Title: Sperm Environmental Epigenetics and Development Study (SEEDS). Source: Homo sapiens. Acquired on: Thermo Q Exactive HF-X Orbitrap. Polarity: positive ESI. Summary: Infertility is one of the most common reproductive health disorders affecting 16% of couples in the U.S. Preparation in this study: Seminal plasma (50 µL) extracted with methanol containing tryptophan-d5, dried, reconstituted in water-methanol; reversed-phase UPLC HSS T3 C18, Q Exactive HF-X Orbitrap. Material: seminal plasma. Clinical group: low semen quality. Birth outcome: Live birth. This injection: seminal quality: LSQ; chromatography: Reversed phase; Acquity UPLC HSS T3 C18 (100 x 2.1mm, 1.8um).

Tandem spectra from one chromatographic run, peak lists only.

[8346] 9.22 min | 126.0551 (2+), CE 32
peakList = {80.050: 72, 80.993: 23, 84.044: 76, 84.081: 210, 94.900: 23, 95.008: 115, 97.008: 31, 98.060: 51, 99.003: 158, 99.043: 21, 108.044: 151, 109.027: 39, 111.024: 32, 113.019: 1000, 126.053: 165}

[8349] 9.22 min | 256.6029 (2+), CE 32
peakList = {84.960: 166, 122.028: 400, 128.986: 157, 131.086: 157, 145.103: 183, 157.103: 198, 159.116: 253, 160.958: 186, 178.083: 618, 178.586: 159, 178.970: 301, 187.088: 1000, 187.591: 203, 196.093: 313, 196.920: 267, 197.133: 157, 229.076: 539, 241.951: 168, 242.929: 637, 243.050: 260, 355.156: 304, 373.171: 164}

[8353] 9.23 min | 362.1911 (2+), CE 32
peakList = {72.731: 13, 95.180: 14, 100.106: 13, 170.500: 12, 345.131: 18, 362.193: 1000, 701.391: 108, 702.404: 37}

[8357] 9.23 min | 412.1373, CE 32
peakList = {227.059: 27, 229.075: 56, 287.133: 42, 288.136: 33, 305.144: 30, 313.147: 71, 314.149: 75, 331.158: 320, 332.161: 357, 339.163: 57, 340.165: 91, 349.169: 548, 350.172: 566, 357.174: 415, 358.177: 536, 366.139: 39, 367.181: 73, 368.182: 81, 375.184: 350, 376.188: 445, 393.195: 673, 394.199: 1000}

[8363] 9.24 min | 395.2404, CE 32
peakList = {377.230: 138, 395.241: 1000}

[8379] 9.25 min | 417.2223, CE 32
peakList = {355.190: 17, 399.217: 18, 417.223: 1000}

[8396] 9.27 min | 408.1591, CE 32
peakList = {55.935: 63, 72.937: 37, 234.197: 33, 278.091: 64, 284.063: 36, 314.096: 36, 334.125: 203, 336.137: 508, 346.131: 173, 347.143: 36, 350.125: 44, 354.147: 71, 364.139: 195, 365.144: 43, 372.152: 432, 390.166: 1000}

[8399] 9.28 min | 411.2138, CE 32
peakList = {211.068: 34, 229.078: 22, 287.133: 39, 299.127: 29, 313.146: 73, 331.159: 403, 339.161: 84, 349.169: 678, 357.173: 474, 367.168: 81, 375.185: 481, 393.195: 1000}

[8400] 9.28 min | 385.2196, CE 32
peakList = {229.075: 33, 231.081: 13, 259.050: 12, 385.221: 1000}

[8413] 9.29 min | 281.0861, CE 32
peakList = {91.054: 22, 107.085: 20, 116.966: 22, 119.086: 36, 130.982: 76, 144.998: 24, 193.036: 23, 211.045: 26, 217.034: 25, 219.051: 21, 235.045: 93, 237.060: 34, 249.060: 99, 253.055: 36, 267.071: 1000, 269.085: 21}

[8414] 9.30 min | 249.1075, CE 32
peakList = {93.070: 21, 95.086: 30, 109.102: 23, 187.071: 35, 199.071: 44, 202.895: 25, 205.082: 31, 217.082: 355, 220.907: 20, 223.091: 73, 235.092: 1000, 249.111: 134}

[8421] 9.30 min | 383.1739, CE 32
peakList = {86.097: 24, 110.071: 23, 211.064: 302, 211.111: 23, 229.075: 1000, 243.088: 35, 247.086: 157, 383.176: 378}

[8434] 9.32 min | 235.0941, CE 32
peakList = {58.961: 69, 84.959: 126, 100.991: 79, 105.070: 78, 110.072: 65, 123.045: 56, 133.100: 65, 157.103: 60, 171.119: 71, 175.113: 91, 175.146: 69, 189.043: 134, 193.100: 71, 207.057: 130, 217.083: 78, 217.123: 83, 223.224: 62, 235.092: 1000}

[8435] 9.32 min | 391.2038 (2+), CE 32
peakList = {72.081: 6, 97.794: 9, 97.810: 6, 110.072: 6, 149.024: 8, 156.077: 8, 373.198: 33, 374.200: 6, 391.209: 1000}

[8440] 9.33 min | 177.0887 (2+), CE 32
peakList = {72.937: 33, 84.960: 1000, 90.948: 33, 98.987: 47, 100.958: 96, 102.970: 91, 114.984: 35, 130.980: 74, 131.086: 22, 132.995: 60, 144.949: 25, 144.995: 45, 145.034: 25, 148.990: 41, 158.975: 37, 159.014: 21, 162.960: 27, 163.001: 35, 177.092: 41}

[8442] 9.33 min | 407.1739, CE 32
peakList = {56.965: 13, 165.023: 16, 197.049: 14, 221.047: 24, 239.057: 19, 245.085: 13, 247.061: 19, 261.082: 37, 265.072: 20, 279.092: 38, 301.151: 25, 315.126: 41, 319.159: 40, 327.124: 14, 331.110: 13, 333.140: 71, 345.129: 34, 353.142: 41, 363.126: 40, 371.151: 137, 389.163: 434, 407.174: 1000}

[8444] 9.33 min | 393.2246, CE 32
peakList = {375.214: 111, 393.224: 1000}

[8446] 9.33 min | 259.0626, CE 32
peakList = {72.937: 47, 128.963: 35, 131.086: 31, 144.958: 24, 145.101: 23, 179.015: 55, 181.031: 21, 215.037: 35, 223.149: 21, 225.019: 51, 227.035: 215, 243.031: 95, 245.047: 1000}

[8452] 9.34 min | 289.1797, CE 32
peakList = {81.070: 150, 91.054: 167, 95.086: 188, 105.070: 131, 117.070: 159, 119.086: 301, 131.086: 403, 133.102: 169, 143.086: 160, 145.101: 279, 149.096: 146, 169.101: 245, 171.117: 130, 177.091: 230, 183.117: 207, 185.132: 168, 225.164: 394, 229.077: 266, 243.175: 292, 253.158: 140, 271.169: 1000, 289.177: 872}

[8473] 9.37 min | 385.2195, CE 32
peakList = {70.922: 8, 167.142: 8, 385.220: 1000}

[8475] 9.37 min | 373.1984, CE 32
peakList = {129.102: 13, 161.048: 13, 259.144: 31, 373.199: 1000}

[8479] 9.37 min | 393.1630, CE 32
peakList = {181.059: 118, 235.097: 47, 361.115: 68, 375.214: 1000}

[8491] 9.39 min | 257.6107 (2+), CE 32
peakList = {55.935: 167, 72.937: 172, 84.960: 224, 90.948: 124, 104.107: 741, 122.027: 191, 157.101: 119, 178.971: 132, 179.091: 336, 188.095: 671, 188.596: 120, 197.101: 195, 200.918: 128, 211.065: 162, 216.914: 137, 224.919: 258, 227.453: 186, 229.075: 502, 242.930: 1000, 243.049: 226, 244.050: 482, 375.186: 189}

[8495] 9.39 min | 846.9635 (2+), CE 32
peakList = {120.081: 115, 129.102: 314, 130.050: 39, 147.077: 45, 173.129: 349, 186.124: 92, 201.123: 140, 207.113: 140, 234.108: 69, 235.108: 63, 240.134: 51, 270.144: 72, 276.134: 52, 288.155: 57, 363.165: 57, 419.224: 62, 548.269: 48, 746.907: 33, 773.931: 36, 837.951: 28, 838.452: 34, 846.960: 1000}

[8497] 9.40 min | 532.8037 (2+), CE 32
peakList = {84.044: 97, 84.080: 118, 85.327: 30, 86.096: 290, 87.055: 70, 87.595: 31, 101.071: 184, 110.071: 51, 120.080: 121, 128.107: 47, 129.102: 290, 173.129: 1000, 174.132: 70, 201.124: 210, 207.113: 147, 240.134: 85, 260.197: 75, 363.162: 76, 502.317: 35, 514.173: 97, 864.481: 205, 865.477: 88}

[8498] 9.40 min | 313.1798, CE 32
peakList = {91.054: 360, 149.024: 158, 169.101: 70, 171.080: 70, 173.095: 58, 183.119: 55, 193.099: 62, 195.116: 51, 209.133: 51, 211.113: 67, 215.106: 51, 237.126: 97, 253.162: 66, 255.137: 114, 265.020: 58, 277.159: 95, 281.051: 208, 283.030: 137, 295.167: 262, 299.061: 1000, 300.067: 65, 313.178: 796}

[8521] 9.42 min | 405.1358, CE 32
peakList = {55.934: 50, 72.937: 92, 91.055: 45, 144.958: 46, 199.013: 44, 213.036: 66, 237.060: 52, 239.054: 47, 253.058: 44, 277.052: 115, 278.054: 96, 279.069: 121, 289.108: 48, 317.107: 161, 335.117: 212, 343.100: 73, 361.108: 251, 369.120: 209, 373.194: 312, 387.127: 524, 391.197: 54, 405.141: 1000}

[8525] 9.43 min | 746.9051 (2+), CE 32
peakList = {110.071: 65, 120.080: 104, 129.102: 292, 130.049: 44, 136.076: 42, 147.077: 50, 186.124: 83, 197.129: 41, 201.123: 30, 207.113: 214, 214.156: 31, 217.082: 31, 234.109: 59, 235.109: 79, 240.133: 40, 362.200: 33, 363.169: 82, 419.227: 32, 746.904: 1000, 846.471: 36, 945.531: 33, 1131.609: 30}

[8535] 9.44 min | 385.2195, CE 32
peakList = {384.707: 197, 385.219: 1000}

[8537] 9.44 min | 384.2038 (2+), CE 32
peakList = {70.707: 12, 75.971: 12, 172.627: 14, 194.155: 18, 209.562: 12, 212.164: 24, 221.014: 13, 225.148: 22, 230.175: 27, 302.797: 17, 366.172: 25, 384.204: 1000, 390.106: 15, 438.336: 15, 745.411: 53}

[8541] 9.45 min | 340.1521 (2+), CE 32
peakList = {60.045: 144, 70.065: 77, 100.112: 54, 194.116: 67, 205.109: 52, 231.621: 62, 251.620: 86, 253.620: 74, 273.634: 107, 274.623: 98, 287.135: 52, 287.634: 79, 296.635: 193, 297.139: 59, 309.135: 229, 318.140: 202, 318.640: 76, 331.147: 362, 331.645: 79, 340.148: 1000, 405.180: 60, 548.241: 102}

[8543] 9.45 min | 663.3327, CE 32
peakList = {72.082: 28, 86.097: 91, 110.072: 93, 201.126: 33, 219.112: 30, 304.168: 29, 320.160: 24, 322.139: 32, 338.174: 30, 348.155: 40, 366.169: 26, 389.222: 92, 433.242: 132, 434.268: 27, 435.225: 31, 479.259: 48, 532.282: 25, 557.297: 47, 576.302: 139, 601.330: 69, 645.320: 90, 663.334: 1000}

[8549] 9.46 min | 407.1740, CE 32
peakList = {56.965: 20, 146.097: 22, 165.022: 23, 181.016: 20, 183.034: 29, 199.028: 27, 221.046: 37, 239.057: 55, 245.086: 20, 247.063: 32, 260.186: 17, 263.096: 42, 265.074: 96, 281.107: 21, 283.086: 73, 319.158: 58, 345.134: 36, 353.143: 22, 371.152: 138, 375.213: 17, 389.164: 414, 407.174: 1000}

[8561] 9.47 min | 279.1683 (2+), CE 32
peakList = {69.070: 123, 84.044: 223, 84.959: 237, 96.044: 131, 116.070: 100, 132.960: 105, 149.024: 1000, 149.579: 159, 175.119: 257, 190.873: 150, 208.169: 152, 208.881: 191, 218.867: 105, 226.178: 126, 226.891: 123, 232.927: 221, 233.068: 162, 261.161: 301, 264.873: 223, 270.163: 186, 304.167: 177, 415.195: 170}

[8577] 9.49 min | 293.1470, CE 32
peakList = {84.959: 283, 86.095: 671, 102.947: 331, 110.071: 625, 123.051: 362, 146.097: 428, 152.032: 304, 156.076: 374, 169.061: 365, 174.901: 316, 202.869: 477, 218.865: 420, 219.876: 319, 220.882: 1000, 230.888: 479, 233.114: 481, 248.899: 864, 250.956: 314, 276.121: 680, 279.085: 447, 279.918: 468}

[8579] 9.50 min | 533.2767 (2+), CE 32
peakList = {84.044: 109, 86.097: 1000, 101.071: 73, 102.055: 75, 110.070: 91, 116.070: 135, 120.081: 175, 129.104: 96, 132.103: 390, 157.912: 74, 233.162: 111, 245.184: 112, 821.373: 137}

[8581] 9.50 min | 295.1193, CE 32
peakList = {84.960: 78, 174.901: 81, 183.042: 99, 185.059: 350, 190.873: 138, 195.875: 77, 208.882: 244, 213.887: 65, 218.867: 65, 226.892: 82, 228.101: 68, 236.876: 245, 237.127: 96, 248.903: 163, 250.892: 180, 253.161: 76, 254.888: 110, 257.129: 241, 259.143: 1000, 268.904: 165, 277.159: 183, 281.913: 98}

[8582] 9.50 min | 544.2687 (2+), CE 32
peakList = {80.635: 115, 84.044: 122, 84.080: 115, 86.096: 1000, 120.080: 340, 132.102: 135, 233.166: 333, 261.158: 210, 550.747: 141, 714.310: 130, 733.382: 133, 827.377: 565, 828.370: 203}

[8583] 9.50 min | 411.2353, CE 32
peakList = {92.938: 78, 219.792: 78, 375.142: 347, 393.159: 1000}

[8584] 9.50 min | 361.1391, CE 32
peakList = {273.121: 829, 343.105: 1000}

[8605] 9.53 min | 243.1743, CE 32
peakList = {95.086: 52, 117.070: 56, 129.070: 60, 131.086: 92, 133.101: 44, 143.086: 74, 145.101: 94, 147.080: 37, 155.086: 45, 157.101: 61, 159.081: 37, 159.117: 141, 161.097: 39, 169.101: 121, 171.116: 42, 183.117: 128, 185.132: 114, 187.112: 43, 197.133: 55, 199.148: 84, 225.165: 358, 243.177: 1000}

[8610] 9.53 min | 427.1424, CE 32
peakList = {132.996: 119, 142.980: 78, 175.007: 86, 187.007: 321, 191.003: 65, 205.017: 146, 281.046: 69, 283.064: 159, 323.095: 91, 327.088: 66, 333.098: 99, 341.106: 154, 351.107: 207, 359.109: 133, 369.118: 72, 377.118: 206, 391.119: 144, 395.133: 1000, 407.123: 85, 409.133: 950, 413.143: 180, 427.142: 337}

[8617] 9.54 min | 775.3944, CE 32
peakList = {221.048: 27, 265.074: 38, 371.153: 74, 389.163: 184, 407.174: 1000}

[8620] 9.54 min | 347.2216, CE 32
peakList = {81.070: 509, 85.065: 69, 99.080: 416, 109.065: 78, 129.071: 62, 131.086: 81, 135.082: 90, 143.085: 83, 145.102: 72, 147.081: 87, 155.086: 71, 161.096: 70, 171.117: 65, 173.096: 67, 221.151: 65, 235.133: 70, 257.154: 83, 279.174: 63, 297.184: 191, 315.196: 229, 329.214: 118, 347.226: 1000}

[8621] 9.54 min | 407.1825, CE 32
peakList = {165.023: 91, 179.038: 47, 181.017: 105, 183.033: 65, 199.028: 56, 219.070: 44, 221.048: 167, 223.065: 50, 239.059: 63, 245.086: 86, 247.065: 95, 261.081: 47, 263.096: 121, 265.074: 190, 283.084: 65, 301.152: 77, 319.157: 90, 327.124: 67, 345.132: 71, 353.142: 74, 371.153: 379, 389.164: 1000}

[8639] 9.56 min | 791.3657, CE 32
peakList = {72.937: 20, 86.096: 35, 259.042: 25, 261.059: 30, 277.053: 73, 278.057: 27, 279.069: 27, 317.120: 37, 343.096: 47, 361.115: 65, 369.115: 121, 386.121: 69, 387.124: 373, 404.133: 78, 405.136: 1000, 422.147: 30, 423.147: 437}

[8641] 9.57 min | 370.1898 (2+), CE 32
peakList = {71.014: 54, 81.070: 66, 94.079: 40, 95.086: 76, 107.086: 58, 121.101: 91, 129.069: 44, 135.117: 87, 145.104: 42, 147.118: 82, 161.133: 56, 169.104: 50, 194.125: 64, 261.188: 51, 297.187: 77, 301.148: 50, 308.144: 42, 315.198: 79, 349.401: 39, 389.164: 1000, 390.167: 156, 407.174: 126}

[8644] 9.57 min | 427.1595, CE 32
peakList = {132.995: 78, 142.980: 67, 187.005: 291, 191.001: 72, 205.019: 133, 283.064: 166, 309.077: 77, 323.095: 88, 333.095: 100, 337.111: 95, 341.102: 130, 351.107: 206, 359.109: 157, 365.137: 158, 369.115: 76, 373.145: 76, 377.113: 183, 391.127: 153, 395.133: 912, 407.124: 87, 409.135: 1000, 413.140: 181}

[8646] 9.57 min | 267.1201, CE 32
peakList = {88.951: 17, 121.100: 16, 240.962: 16, 267.117: 1000}

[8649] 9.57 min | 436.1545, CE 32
peakList = {55.935: 209, 196.990: 257, 259.041: 297, 260.051: 257, 277.051: 1000, 298.266: 176, 305.046: 217, 331.066: 210, 386.115: 790, 404.130: 327}

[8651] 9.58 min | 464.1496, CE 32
peakList = {51.940: 236, 115.058: 133, 348.219: 387, 356.106: 198, 382.123: 272, 389.097: 151, 400.135: 1000, 418.144: 289, 418.309: 147, 446.136: 157}

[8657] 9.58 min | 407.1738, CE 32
peakList = {165.023: 31, 181.017: 28, 199.027: 17, 201.035: 20, 219.071: 26, 221.049: 43, 223.066: 19, 239.056: 23, 245.086: 26, 247.062: 28, 263.097: 34, 265.074: 57, 283.084: 19, 301.152: 26, 319.143: 54, 327.138: 21, 345.132: 41, 353.141: 42, 371.147: 171, 375.211: 16, 389.160: 410, 407.172: 1000}

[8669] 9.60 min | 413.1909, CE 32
peakList = {171.007: 35, 171.037: 37, 172.048: 33, 189.017: 42, 293.343: 27, 297.110: 38, 301.141: 192, 351.148: 36, 355.192: 28, 377.166: 218, 395.178: 1000}

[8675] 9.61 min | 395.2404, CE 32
peakList = {359.188: 155, 375.174: 209, 377.223: 1000}

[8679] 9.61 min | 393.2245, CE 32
peakList = {375.217: 22, 393.225: 1000}

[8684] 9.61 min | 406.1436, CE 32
peakList = {55.935: 487, 72.937: 287, 90.948: 145, 165.971: 173, 250.066: 183, 263.077: 275, 268.038: 365, 277.051: 739, 291.066: 339, 294.056: 201, 295.061: 162, 306.054: 158, 307.065: 207, 308.072: 147, 318.133: 380, 324.064: 159, 336.137: 277, 344.105: 149, 363.128: 296, 370.130: 191, 373.198: 158, 388.134: 1000}

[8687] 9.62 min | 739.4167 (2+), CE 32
peakList = {120.081: 90, 129.102: 121, 130.086: 28, 147.113: 27, 173.128: 292, 201.123: 97, 204.135: 94, 207.112: 99, 235.108: 35, 240.135: 32, 270.143: 43, 276.135: 30, 288.154: 32, 315.167: 47, 333.176: 40, 363.170: 30, 639.356: 70, 673.424: 23, 739.419: 1000, 802.466: 34, 915.538: 44, 1277.722: 26}

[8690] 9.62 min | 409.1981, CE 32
peakList = {181.017: 21, 207.069: 25, 223.066: 90, 225.081: 60, 227.058: 20, 241.075: 76, 243.091: 51, 249.080: 33, 267.090: 51, 285.109: 22, 303.174: 75, 321.178: 59, 329.142: 91, 337.140: 27, 345.173: 23, 347.153: 135, 355.160: 139, 373.169: 377, 391.179: 1000}

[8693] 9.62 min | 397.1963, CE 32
peakList = {91.055: 150, 361.174: 322, 377.190: 384, 379.190: 635, 397.194: 1000}

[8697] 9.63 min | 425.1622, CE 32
peakList = {61.902: 21, 126.007: 26, 185.009: 26, 201.038: 96, 249.060: 74, 281.055: 32, 319.136: 145, 337.148: 72, 345.112: 48, 353.118: 29, 363.126: 86, 371.130: 212, 389.140: 445, 407.150: 1000}
